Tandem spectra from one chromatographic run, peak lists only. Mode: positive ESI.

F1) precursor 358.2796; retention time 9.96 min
109.1030(227)
137.1386(125)
254.2893(197)
275.7139(174)
296.2402(129)
302.2002(151)
315.1430(136)
338.3390(280)
356.2867(148)
358.2775(999)

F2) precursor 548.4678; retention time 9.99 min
161.1316(25)
184.0726(33)
203.1429(66)
204.1512(27)
219.1740(271)
220.1772(76)
270.2801(332)
271.2882(74)
288.2877(50)
548.4679(999)

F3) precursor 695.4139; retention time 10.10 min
184.0744(430)
188.1174(71)
367.1920(158)
543.4887(69)
646.5823(59)
674.0597(62)
691.4529(77)
692.4636(95)
693.4860(94)
695.4135(999)

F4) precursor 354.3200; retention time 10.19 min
75.0240(71)
125.0002(172)
184.0741(999)
186.0746(70)
264.2692(541)
265.2745(289)
331.3035(279)
332.2993(76)
343.2875(85)
354.3192(199)

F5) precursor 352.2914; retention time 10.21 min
125.0015(121)
177.1368(113)
184.0729(999)
256.2613(101)
264.2694(572)
301.1902(91)
308.2540(79)
313.2854(126)
331.3086(158)
343.2863(170)

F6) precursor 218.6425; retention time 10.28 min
98.9766(115)
109.1064(129)
131.0054(118)
141.9820(79)
149.0126(179)
167.0251(315)
198.0483(118)
207.1324(999)
208.1350(93)
216.1363(175)

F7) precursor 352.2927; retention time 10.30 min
115.0475(44)
125.0032(122)
184.0749(999)
185.0787(61)
256.2704(80)
264.2720(519)
265.2695(86)
343.2875(195)
343.7946(93)
349.3148(50)

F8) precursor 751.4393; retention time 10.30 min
184.0754(363)
189.0008(35)
219.1776(56)
259.1744(35)
341.1475(32)
547.4604(35)
748.4968(67)
749.4171(42)
749.4826(36)
751.4431(999)

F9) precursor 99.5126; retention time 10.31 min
79.0188(317)
87.0041(356)
88.0054(504)
89.9513(208)
97.0091(999)

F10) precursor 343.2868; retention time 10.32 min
75.0278(100)
86.0949(102)
125.0013(115)
169.1964(61)
176.9293(87)
184.0440(149)
184.0747(999)
187.8840(72)
264.2386(82)
264.2711(279)

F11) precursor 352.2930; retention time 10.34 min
85.1035(55)
125.0027(67)
184.0734(999)
185.0758(79)
239.2282(66)
264.2697(885)
265.2704(129)
331.2996(182)
343.2866(481)
343.7872(139)

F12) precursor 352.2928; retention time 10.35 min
124.9993(152)
184.0741(999)
185.0782(68)
186.0841(42)
264.2690(793)
265.2674(109)
322.2619(50)
331.3016(62)
343.2863(358)
343.7895(178)

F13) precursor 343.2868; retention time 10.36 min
184.0737(999)
216.8974(86)
224.1728(101)
239.2331(162)
242.1143(79)
244.9409(86)
264.2696(568)
265.2704(147)
324.2902(86)
343.2885(302)

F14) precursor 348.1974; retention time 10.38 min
145.0185(78)
184.0757(129)
204.1473(98)
219.1744(377)
220.1540(100)
236.1181(66)
264.2686(127)
317.1416(78)
335.1467(231)
348.1949(999)

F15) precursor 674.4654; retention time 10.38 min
163.1118(292)
184.0752(948)
219.1761(459)
267.1215(965)
323.1872(999)
433.1804(386)
527.2964(268)
545.3172(713)
601.3723(321)
674.4645(378)

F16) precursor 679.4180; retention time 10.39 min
150.1119(8)
184.0744(181)
185.0782(16)
220.1822(11)
267.1248(9)
268.1299(9)
323.1826(15)
676.4623(11)
677.4036(37)
679.4188(999)

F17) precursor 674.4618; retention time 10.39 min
184.0734(999)
219.1795(304)
267.1252(629)
323.1881(913)
415.1728(489)
471.2379(190)
527.3032(187)
545.3056(353)
546.3140(323)
601.3758(187)

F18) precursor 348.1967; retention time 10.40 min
95.0833(90)
184.0751(290)
219.1770(298)
220.1800(238)
238.9878(82)
256.0954(71)
259.1649(142)
264.2820(120)
335.1541(298)
348.1978(999)

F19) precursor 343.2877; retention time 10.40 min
111.1205(100)
184.0743(999)
185.0745(154)
239.2420(171)
240.9204(86)
264.2697(928)
265.2712(109)
316.7640(103)
341.2696(112)
343.2853(399)

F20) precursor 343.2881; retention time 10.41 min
129.1261(83)
135.1158(78)
184.0742(999)
185.0809(172)
239.0581(107)
254.8989(64)
264.2670(994)
265.2724(78)
296.0959(86)
341.2456(161)

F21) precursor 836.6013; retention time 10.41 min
124.9983(25)
184.0744(999)
185.0762(60)
818.5803(33)
820.5473(42)
832.5757(35)
834.5227(48)
834.5700(55)
836.5980(273)

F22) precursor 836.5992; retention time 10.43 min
125.0001(45)
183.9958(34)
184.0736(999)
185.0790(122)
186.0783(32)
215.1287(30)
818.5994(39)
834.5467(29)
834.5940(46)
836.6005(336)

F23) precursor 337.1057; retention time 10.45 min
181.0909(140)
219.1097(178)
227.0075(93)
248.1497(178)
264.8937(110)
283.1603(89)
286.6829(169)
295.1902(85)
311.8862(102)
337.1016(999)

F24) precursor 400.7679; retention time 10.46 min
95.0851(120)
124.9988(125)
184.0721(999)
273.0140(125)
378.7503(225)
380.2539(205)
388.2657(127)
389.2542(160)
389.7612(222)
390.2547(165)

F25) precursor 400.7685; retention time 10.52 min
184.0746(644)
293.1507(234)
294.1694(234)
371.2447(355)
380.2591(315)
380.7590(227)
389.2565(999)
389.7571(695)
390.2492(216)
390.7571(190)

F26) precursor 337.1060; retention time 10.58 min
101.0559(111)
107.9633(70)
174.0075(92)
279.0053(74)
279.1633(85)
281.8904(85)
282.8465(70)
335.1888(122)
335.2247(74)
337.1040(999)

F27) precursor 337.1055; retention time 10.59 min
173.0272(141)
219.1960(106)
254.2536(55)
263.8879(71)
323.7066(149)
335.1554(71)
335.1815(74)
335.2291(121)
337.1105(999)

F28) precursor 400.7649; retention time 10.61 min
146.0283(419)
184.0737(587)
371.2499(347)
371.7496(253)
378.7566(176)
380.2516(216)
387.7659(203)
389.2587(999)
389.7593(476)
390.2587(466)

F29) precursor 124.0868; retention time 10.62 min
112.9510(187)
124.0881(999)

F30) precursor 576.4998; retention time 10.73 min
121.0271(75)
184.0733(190)
219.1749(579)
252.2770(62)
264.2681(89)
298.3124(497)
299.3171(80)
300.3174(70)
494.7711(58)
576.5014(999)

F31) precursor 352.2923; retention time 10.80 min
77.0061(68)
95.0898(70)
184.0744(999)
185.0825(70)
264.2719(652)
265.2728(206)
308.2498(68)
331.3009(312)
343.2899(269)
343.7896(80)

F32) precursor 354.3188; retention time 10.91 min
95.0164(136)
184.0739(970)
264.2698(999)
265.2708(159)
313.2924(146)
331.3073(255)
332.3034(122)
343.2830(531)
343.7866(365)
354.3156(365)

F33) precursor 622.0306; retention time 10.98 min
184.0738(101)
287.9503(35)
393.9738(67)
415.9763(35)
475.9927(56)
539.9525(32)
540.0079(47)
558.0165(60)
619.3630(147)
622.0305(999)

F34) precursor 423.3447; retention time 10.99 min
175.1361(56)
184.0748(145)
229.0399(62)
294.1263(49)
361.8021(54)
367.1487(61)
388.6552(59)
390.2610(117)
421.2303(88)
423.3458(999)

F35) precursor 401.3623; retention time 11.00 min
109.1026(999)
110.1066(113)
127.1119(203)
184.0759(414)
365.3479(184)
381.3254(111)
383.3305(188)
389.2556(169)
390.7617(111)
399.3099(166)

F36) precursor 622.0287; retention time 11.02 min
184.0742(60)
212.9145(39)
245.9435(29)
287.9485(38)
291.2199(35)
299.1135(30)
477.9859(49)
540.0079(50)
619.3680(75)
622.0303(999)

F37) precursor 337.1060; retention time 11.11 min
162.0351(108)
171.1534(77)
199.0304(131)
240.2358(81)
262.0034(93)
268.2645(85)
294.8967(89)
314.9214(123)
335.2223(73)
337.1056(999)

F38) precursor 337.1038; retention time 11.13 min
111.1159(103)
125.0584(107)
133.1015(86)
149.0958(120)
156.1373(81)
209.8679(107)
297.0475(99)
319.2936(90)
335.2226(111)
337.1025(999)

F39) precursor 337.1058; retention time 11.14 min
85.0965(113)
185.1804(61)
204.8680(49)
208.1751(37)
254.8945(49)
264.8979(52)
268.8864(67)
335.1071(58)
337.1063(999)

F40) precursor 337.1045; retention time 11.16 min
80.9472(98)
181.1605(91)
209.0802(87)
263.8772(91)
293.1079(120)
294.9583(73)
302.8367(102)
313.8326(98)
324.8751(73)
337.1028(999)

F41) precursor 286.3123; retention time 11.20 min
85.0969(73)
115.9655(121)
116.9761(114)
212.8798(99)
243.8772(136)
245.8795(77)
283.7541(81)
284.2715(107)
284.2944(73)
286.3159(999)

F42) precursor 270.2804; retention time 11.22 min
206.0041(52)
270.2795(999)

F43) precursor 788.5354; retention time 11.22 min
124.9988(68)
164.0113(62)
184.0741(999)
647.4932(53)
651.5397(86)
652.5414(63)
784.5230(42)
785.5278(54)
786.6087(49)
788.5372(331)

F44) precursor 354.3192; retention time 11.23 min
77.0054(260)
85.1020(174)
131.0881(181)
184.0754(999)
264.2689(967)
313.2735(206)
331.3076(574)
332.2984(120)
343.2820(149)
354.3181(441)

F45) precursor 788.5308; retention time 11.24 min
85.0290(38)
184.0743(999)
647.5067(47)
648.4999(51)
649.5187(79)
650.5202(40)
651.5448(95)
766.5422(49)
786.4864(67)
788.5308(233)

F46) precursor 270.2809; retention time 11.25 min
83.0862(620)
123.0803(930)
168.9811(862)
175.9897(655)
192.1357(620)
223.0997(379)
233.2005(655)
252.2499(999)

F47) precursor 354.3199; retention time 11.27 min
77.0062(153)
177.8372(99)
184.0757(999)
222.2222(97)
264.2704(612)
265.2703(163)
331.3017(398)
332.3054(240)
343.2761(112)
354.3223(696)

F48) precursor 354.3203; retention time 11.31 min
117.0741(135)
147.0821(112)
184.0725(999)
185.0822(118)
264.2674(400)
265.2768(122)
331.3042(512)
332.3146(114)
343.2910(167)
354.3226(463)

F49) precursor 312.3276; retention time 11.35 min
88.0792(56)
124.0738(54)
258.9539(64)
270.2785(156)
271.8915(56)
279.1678(224)
280.1664(158)
281.1345(68)
281.1552(66)
312.3296(999)

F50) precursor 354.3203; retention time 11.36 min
93.0347(180)
113.0795(146)
184.0741(999)
264.2703(487)
265.2774(169)
331.3030(716)
332.3165(247)
333.3031(127)
343.7907(135)
354.3173(599)

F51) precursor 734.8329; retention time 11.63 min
125.0015(138)
184.0734(999)
185.0814(153)
623.4995(339)
624.5128(191)
654.3135(135)
654.8108(130)
731.5416(242)
732.5420(173)
734.8405(149)

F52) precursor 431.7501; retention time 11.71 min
86.0989(300)
104.1059(185)
124.9967(329)
156.9948(165)
167.0025(206)
184.0746(999)
189.0059(341)
382.1734(200)
385.1728(429)
419.2527(165)

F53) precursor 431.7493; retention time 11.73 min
125.0009(181)
151.0077(116)
167.0002(177)
179.0017(111)
184.0736(999)
189.0016(114)
191.0127(116)
203.0174(137)
386.1730(118)
419.2568(206)

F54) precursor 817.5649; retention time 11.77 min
86.0960(37)
146.9809(30)
184.0741(999)
185.0763(62)
645.4827(38)
804.5560(34)
806.5704(197)
807.5764(95)
814.5585(28)
815.5391(27)

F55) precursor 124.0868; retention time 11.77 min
116.9662(34)
124.0874(999)

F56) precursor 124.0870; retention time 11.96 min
116.9705(63)
124.0869(999)

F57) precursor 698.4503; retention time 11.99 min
87.0431(78)
184.0746(484)
203.1290(24)
287.1912(33)
311.2541(24)
675.4578(56)
675.9672(24)
695.9777(77)
696.4783(91)
698.4506(999)

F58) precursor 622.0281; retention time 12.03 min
393.9679(52)
413.9707(50)
456.0023(50)
475.9893(39)
540.0111(53)
558.0259(48)
618.4072(108)
618.9052(41)
619.3741(124)
622.0309(999)

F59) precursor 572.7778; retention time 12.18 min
141.0701(420)
184.0882(373)
215.9422(401)
287.9813(420)
299.8035(420)
313.2705(420)
360.0004(532)
491.7423(411)
525.0626(401)
570.4471(999)

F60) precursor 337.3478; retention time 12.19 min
95.0848(55)
97.1004(82)
111.1176(65)
155.1818(86)
220.9511(55)
236.2360(65)
240.2325(67)
322.3208(53)
322.8153(57)
337.3463(999)

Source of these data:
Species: Mus musculus
MS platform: Bruker impact HD (Q-TOF)
Preparation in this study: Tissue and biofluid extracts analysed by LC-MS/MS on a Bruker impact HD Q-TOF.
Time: embryonic day 17.5
Material: fetal liver
Treatment: saline (vehicle control)
Title: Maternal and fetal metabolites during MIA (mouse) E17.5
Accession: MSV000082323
